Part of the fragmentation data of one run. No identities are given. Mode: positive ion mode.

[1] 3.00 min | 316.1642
112.088:14 120.081:8 129.101:18 140.081:8 141.102:6 157.107:9 183.124:27 184.122:5 195.078:17 200.149:24 213.087:35 222.124:13 227.116:12 240.129:10 255.111:7 258.162:7 272.133:100 273.135:11

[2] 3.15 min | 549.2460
101.070:10 147.075:12 183.147:13 195.076:18 211.144:11 213.086:14 226.081:14 229.153:100 230.156:11 240.100:15 241.081:34 243.108:11 244.093:15 244.128:41 258.106:14 355.126:10 369.141:20 483.183:14

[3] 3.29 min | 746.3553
217.134:36 226.155:11 244.165:54 259.079:14 284.122:10 314.170:10 315.162:13 356.125:15 475.199:9 488.279:13 496.276:9 497.281:10 575.282:9 682.356:44 683.359:33 743.408:26 744.403:10 746.358:100

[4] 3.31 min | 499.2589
110.068:18 155.091:13 181.098:11 191.081:25 209.093:10 217.118:84 218.120:11 266.125:18 302.161:9 314.171:51 346.151:55 347.153:13 363.179:45 364.182:9 446.216:31 447.218:9 474.210:100 475.213:25

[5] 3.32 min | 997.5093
266.124:3 314.172:15 315.175:3 346.150:6 363.176:5 446.213:5 474.211:35 475.215:7 476.261:3 524.311:6 571.266:6 572.265:3 656.352:9 657.357:5 684.347:59 685.353:20 686.350:4 997.513:100

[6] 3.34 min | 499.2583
110.071:22 155.091:14 181.095:12 191.082:27 199.105:7 209.093:9 217.118:100 266.124:20 302.164:8 314.171:57 318.157:13 346.152:56 347.153:12 363.178:52 364.178:7 446.213:32 474.210:93 475.213:32

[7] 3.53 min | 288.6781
93.043:4 95.058:4 110.071:100 111.073:9 116.070:18 122.072:2 138.064:3 178.133:51 179.136:5 206.128:6 223.156:51 224.155:4 251.150:17 252.154:3

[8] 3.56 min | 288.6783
86.098:3 93.045:4 95.059:3 110.070:100 111.071:7 116.069:21 138.065:7 178.132:51 179.134:9 181.109:3 206.127:8 223.155:60 224.157:7 251.149:20 252.151:3

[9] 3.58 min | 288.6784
83.060:4 93.044:3 95.057:5 110.071:100 111.073:8 116.069:17 138.064:4 155.090:2 178.134:55 179.136:9 181.108:2 206.130:5 223.155:45 224.160:5 234.123:2 251.149:14

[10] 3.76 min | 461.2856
120.079:7 166.089:11 169.133:32 178.135:10 183.148:20 195.112:11 197.126:18 201.117:8 215.136:13 217.132:8 229.152:25 251.155:11 263.138:100 264.143:19 348.192:18 360.193:47 361.193:31 461.280:13

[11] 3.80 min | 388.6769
110.072:20 120.078:10 127.086:13 136.075:64 156.097:10 157.060:9 169.097:9 187.073:8 197.128:100 198.126:9 203.102:27 217.133:10 225.121:33 259.108:9 312.153:8 340.147:25 349.151:8 365.171:9

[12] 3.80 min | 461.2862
110.074:9 169.135:14 183.151:17 195.113:10 197.128:24 201.117:11 215.139:9 217.134:21 223.153:23 244.122:9 244.161:8 245.111:8 263.139:100 264.145:9 336.153:8 348.189:12 360.193:58 361.198:9

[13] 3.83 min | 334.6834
86.095:14 125.069:19 139.085:8 141.102:23 156.101:49 167.081:51 183.112:9 183.148:10 184.106:30 195.075:23 201.123:100 202.126:11 212.102:40 229.154:41 239.138:19 263.138:8 264.135:7 309.143:27

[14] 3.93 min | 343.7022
112.086:29 120.080:15 127.086:23 152.081:12 154.097:11 155.081:34 156.079:8 157.107:19 169.109:81 170.111:12 186.134:32 197.103:59 214.130:100 215.133:15 217.134:23 229.152:34 274.157:9 311.181:21

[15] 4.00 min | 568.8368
129.101:8 133.060:6 197.126:3 198.122:8 213.086:20 226.117:39 227.119:5 230.113:100 231.116:10 242.149:3 243.134:5 339.201:21 340.202:3 371.192:3 440.250:4 468.244:35 469.248:8 553.335:4

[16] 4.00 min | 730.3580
129.101:4 147.112:7 217.133:21 218.137:3 226.155:13 227.157:2 244.165:86 245.128:4 245.168:11 340.132:18 341.136:3 391.234:4 459.206:4 487.203:3 488.286:14 489.290:4 730.361:100

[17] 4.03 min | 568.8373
115.086:5 129.102:6 133.058:6 198.122:8 213.086:18 226.118:39 227.120:4 230.112:100 231.115:13 243.135:6 339.201:18 340.204:3 356.221:3 371.190:4 440.249:4 468.243:30 469.246:8 567.311:3

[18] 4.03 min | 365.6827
84.043:5 84.078:7 104.052:9 120.079:18 122.060:13 129.101:18 130.085:22 147.113:41 167.080:100 168.084:6 195.076:7 217.132:41 218.138:5 226.154:13 227.142:5 244.165:81 245.126:13 245.168:12

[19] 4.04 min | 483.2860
86.094:8 167.077:5 183.150:27 185.093:7 195.112:7 211.143:34 212.145:5 215.139:100 216.139:20 230.107:7 272.162:6 280.200:8 294.181:11 308.197:19 312.186:6 391.234:15 409.245:17 426.275:5

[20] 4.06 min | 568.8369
129.101:7 133.060:8 197.127:4 198.123:6 213.086:24 226.117:40 227.119:4 230.112:100 231.115:9 243.135:11 339.204:19 340.201:5 356.215:5 371.196:4 468.248:34 469.248:8 553.325:4 567.318:6

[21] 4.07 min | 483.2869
126.052:7 167.119:7 169.132:8 183.149:24 195.112:7 211.144:24 212.101:5 215.138:100 216.140:16 230.113:8 294.179:12 308.197:16 312.188:10 391.233:11 409.244:12 421.283:5 422.238:5 426.270:7

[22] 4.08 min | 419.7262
120.081:9 127.086:9 155.080:100 183.148:58 213.085:42 217.132:66 218.134:8 230.113:87 231.117:8 240.170:28 245.128:34 246.132:8 252.135:24 337.222:47 338.223:10 365.217:15 371.203:8 399.202:22

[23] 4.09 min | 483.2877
86.097:6 126.054:7 169.133:6 183.148:28 195.115:10 211.143:31 212.102:7 215.138:100 216.142:13 284.121:5 294.187:5 308.196:23 312.190:14 316.185:6 391.235:16 409.245:15 422.242:5 440.250:5

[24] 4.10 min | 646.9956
120.079:30 183.151:34 195.112:55 226.122:37 234.108:29 235.116:29 266.123:32 331.159:56 341.181:31 363.175:37 419.719:59 420.228:33 428.213:100 429.217:43 468.244:46 558.298:28 607.824:29 616.828:37

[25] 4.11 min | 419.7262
120.080:12 127.086:24 155.081:93 183.149:66 184.150:9 213.088:45 217.132:70 218.136:12 230.114:100 231.117:10 240.170:29 245.128:41 252.133:33 337.224:45 338.223:13 365.218:21 371.211:10 399.206:30

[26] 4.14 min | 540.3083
141.101:10 155.117:21 183.112:14 183.148:11 195.112:9 200.139:83 201.143:7 211.143:14 215.138:100 216.141:16 228.133:8 294.180:7 308.197:21 312.193:8 316.188:8 391.235:12 409.245:16 537.304:13

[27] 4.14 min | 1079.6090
228.135:4 308.197:14 325.184:4 409.243:8 537.303:6 620.342:4 636.371:6 638.351:25 639.352:7 764.430:9 765.427:4 834.478:5 852.482:85 853.490:33 854.490:9 865.479:28 866.481:13 1079.611:100

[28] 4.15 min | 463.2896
86.094:15 103.053:7 115.084:14 129.101:29 183.149:8 197.132:12 198.124:19 226.119:100 227.123:25 228.169:7 243.136:8 263.141:9 291.183:7 311.205:7 339.205:31 340.204:10 342.255:9 453.278:23

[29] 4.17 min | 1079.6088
215.141:7 228.137:6 308.197:12 325.186:4 409.244:8 537.305:6 620.339:6 636.369:5 638.352:25 639.357:9 764.433:10 852.484:91 853.487:39 854.498:10 865.478:27 866.484:11 867.493:4 1079.615:100

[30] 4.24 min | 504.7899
136.074:9 169.133:7 197.127:14 198.122:14 213.087:27 214.153:9 215.140:8 226.117:59 229.153:7 230.112:100 231.116:9 325.188:20 339.201:27 371.189:7 438.272:14 440.248:9 468.244:38 469.248:11

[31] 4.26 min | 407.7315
114.090:67 128.107:23 130.050:43 136.077:24 147.073:55 169.134:42 197.128:43 198.113:20 212.126:27 213.160:26 216.123:58 227.102:42 227.175:61 234.135:38 244.130:100 255.172:37 311.194:19 357.202:26

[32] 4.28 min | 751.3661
136.075:11 166.085:23 169.132:18 197.127:20 209.092:17 233.126:30 261.124:43 263.139:75 264.140:9 326.172:52 360.191:29 374.171:10 392.181:15 461.240:22 489.235:100 490.238:30 588.307:12 751.370:87

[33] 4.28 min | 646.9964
120.079:51 226.118:59 235.118:41 266.124:89 278.145:49 296.164:36 323.170:36 331.160:56 360.189:40 363.181:40 395.228:36 419.721:41 428.213:100 468.242:41 526.268:47 536.246:95 616.838:37 628.297:31

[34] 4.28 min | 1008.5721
226.119:8 230.112:13 325.187:11 339.198:12 341.183:10 438.276:13 468.242:13 539.318:7 567.310:40 581.335:20 652.402:8 680.399:67 681.396:14 751.475:13 779.467:100 780.467:34 781.468:9 1008.575:100

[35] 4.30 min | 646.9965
195.112:26 226.116:39 235.119:25 244.129:28 266.125:26 296.159:40 323.171:29 331.164:50 363.179:48 395.232:32 419.715:23 428.217:100 526.274:25 536.245:56 567.300:28 616.836:42 617.332:27 628.297:33

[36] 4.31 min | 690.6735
120.078:23 195.109:20 226.120:26 229.153:41 234.107:19 235.116:21 269.107:49 278.150:37 323.169:33 331.160:48 380.170:33 395.227:24 397.163:21 428.212:100 429.216:22 533.765:20 673.338:20 682.350:29

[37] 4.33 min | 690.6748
120.079:26 183.148:33 217.134:31 223.154:35 226.121:44 229.154:79 245.127:34 251.148:40 269.106:41 278.150:32 323.173:29 331.163:42 344.180:26 363.179:32 397.167:33 428.216:100 429.219:31 526.273:26

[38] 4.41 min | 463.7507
86.095:9 120.078:25 126.054:10 148.056:14 169.132:27 183.148:9 197.127:13 198.128:10 209.095:16 217.131:38 227.102:12 233.167:12 245.117:100 342.176:36 358.211:16 427.267:11 441.246:15 455.270:20

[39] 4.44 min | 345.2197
110.071:90 111.077:6 116.071:27 166.060:28 178.135:40 179.140:7 183.151:6 206.131:9 221.102:8 223.154:100 224.155:7 229.153:9 234.123:20 235.129:7 249.098:7 251.150:70 252.156:11 302.195:6

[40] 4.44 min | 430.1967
167.082:12 183.144:9 211.146:11 217.132:11 226.155:9 244.129:11 261.124:17 287.160:33 310.158:39 316.149:22 324.128:9 330.139:13 365.665:9 380.662:100 381.160:28 407.196:13 423.189:10 430.194:36

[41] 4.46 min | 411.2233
84.046:9 102.050:9 127.085:13 136.073:8 155.080:25 167.083:35 169.132:100 195.077:22 197.127:44 198.135:8 213.084:8 215.138:56 241.085:8 272.164:11 292.135:9 310.202:8 338.134:13 367.240:7

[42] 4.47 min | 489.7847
134.071:8 173.127:38 178.094:7 198.122:12 226.117:73 227.118:6 229.154:100 230.158:11 243.107:9 312.164:6 326.206:40 327.200:8 340.160:57 341.160:15 425.250:15 437.206:8 453.249:19 454.245:10

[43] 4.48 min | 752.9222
215.138:100 216.143:9 226.118:26 230.111:10 316.184:14 340.160:37 425.249:11 453.243:32 522.265:7 537.304:11 540.277:10 620.340:9 635.347:12 636.341:10 638.345:20 639.358:8 653.359:27 654.369:10

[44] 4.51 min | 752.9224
215.137:100 216.140:13 226.117:29 316.184:12 340.159:44 341.160:7 425.249:12 453.243:34 454.247:8 522.266:10 537.301:8 540.274:9 620.335:9 635.347:12 636.337:12 638.348:24 653.358:25 654.365:10

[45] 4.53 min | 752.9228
215.138:100 216.142:12 226.117:29 230.114:8 316.186:13 340.161:48 409.242:10 425.254:13 453.243:30 454.247:8 522.270:9 537.303:13 620.335:9 635.352:13 636.345:9 638.351:24 639.357:9 653.365:27

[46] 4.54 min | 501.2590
120.079:20 136.075:21 155.082:28 173.127:34 183.147:38 213.085:30 215.139:33 217.131:36 226.117:17 230.113:100 233.126:21 245.125:21 252.135:17 261.123:21 337.222:28 340.158:38 365.215:19 408.191:18

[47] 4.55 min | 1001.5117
230.112:7 245.128:4 252.131:4 337.220:11 365.220:20 428.217:3 440.253:3 528.284:3 594.324:34 595.335:10 741.391:8 742.401:4 744.409:5 772.400:13 773.402:5 852.481:5 984.489:5 1001.513:100

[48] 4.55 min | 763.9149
173.127:22 201.123:11 215.140:100 216.139:19 226.118:29 245.125:14 316.187:15 340.157:27 341.167:13 357.212:33 425.247:16 453.254:24 454.239:11 636.345:10 638.352:11 663.853:42 664.352:30 664.864:12

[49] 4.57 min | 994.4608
233.127:35 261.122:67 262.128:13 358.135:28 359.119:16 376.187:100 377.189:20 489.270:22 505.205:28 506.193:22 591.282:16 601.267:25 618.289:61 619.281:43 620.282:17 878.409:17 879.401:21 994.467:39

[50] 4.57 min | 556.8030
120.079:23 171.148:37 195.111:28 199.107:44 215.139:25 217.132:27 227.101:64 230.111:32 245.124:31 263.139:100 314.130:21 332.139:41 342.179:44 360.190:100 427.266:21 455.264:59 456.267:20 472.285:36

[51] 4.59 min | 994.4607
233.126:28 261.123:64 358.134:18 359.119:13 376.186:100 377.187:17 488.174:10 489.272:23 505.206:30 506.191:23 591.273:18 601.262:19 618.289:54 619.276:52 620.276:16 878.406:14 879.397:16 994.459:33

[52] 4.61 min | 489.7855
120.081:11 173.126:34 174.133:12 183.148:20 198.122:15 213.128:19 226.083:11 226.118:52 227.120:10 229.153:100 230.156:13 326.207:43 340.159:55 341.160:14 399.201:11 408.220:10 437.212:10 453.243:23

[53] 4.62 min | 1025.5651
245.114:6 342.182:7 355.160:4 373.172:6 455.267:10 472.295:3 583.323:30 584.327:10 653.401:8 654.403:3 682.395:4 781.459:43 782.462:20 783.463:5 827.428:100 828.431:44 829.435:11 1025.563:78

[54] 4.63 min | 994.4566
233.128:28 261.121:63 262.126:14 358.135:20 359.119:22 376.184:100 377.190:27 489.271:26 505.204:26 506.188:34 591.279:28 601.261:22 618.289:47 619.275:74 620.286:17 878.411:13 879.389:24 994.460:45

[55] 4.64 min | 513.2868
120.079:27 126.054:8 167.117:8 171.148:30 195.112:18 199.142:8 209.091:9 217.132:33 245.114:100 246.118:12 342.180:46 343.183:10 358.211:14 427.268:21 455.264:41 456.267:9 472.290:19 486.271:9

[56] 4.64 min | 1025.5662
245.112:6 342.180:8 355.160:4 373.170:5 455.264:9 472.290:3 583.323:30 584.327:10 653.400:8 654.404:4 682.392:4 781.460:41 782.464:18 783.464:5 827.429:100 828.432:42 829.435:11 1025.567:62

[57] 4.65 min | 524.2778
171.148:77 195.112:14 199.144:18 217.133:30 229.155:18 245.115:87 342.182:32 358.214:14 376.683:40 377.185:13 395.150:13 425.211:100 425.711:31 427.273:20 455.265:28 472.291:14 480.259:15 508.245:25

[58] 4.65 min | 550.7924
133.060:6 136.075:29 155.080:26 183.149:26 213.086:18 217.132:24 230.112:100 231.115:12 235.143:20 240.170:8 245.127:16 252.133:19 263.138:11 337.222:42 338.225:9 365.218:24 366.220:5 399.202:7

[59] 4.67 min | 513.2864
120.079:26 126.054:9 167.116:8 171.148:26 195.111:20 209.092:9 217.133:35 227.102:8 245.115:100 246.117:14 342.180:43 343.183:10 358.213:14 427.270:21 455.264:38 456.268:12 472.291:19 486.271:7

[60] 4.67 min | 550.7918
133.060:6 136.074:29 155.080:29 183.148:26 213.086:22 217.132:25 230.112:100 231.115:10 235.142:21 240.169:10 245.128:17 252.132:15 263.136:11 337.223:43 338.226:9 365.216:26 399.204:8 484.290:5

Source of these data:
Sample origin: Staphylococcus aureus
Acquired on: impact
Study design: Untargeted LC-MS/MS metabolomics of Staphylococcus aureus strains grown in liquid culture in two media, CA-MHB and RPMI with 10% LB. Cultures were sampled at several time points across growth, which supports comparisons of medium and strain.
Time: 0.5 h
Method: positive polarity, MS2
Medium: RPMI + 10% LB
Strain: LAC
Title: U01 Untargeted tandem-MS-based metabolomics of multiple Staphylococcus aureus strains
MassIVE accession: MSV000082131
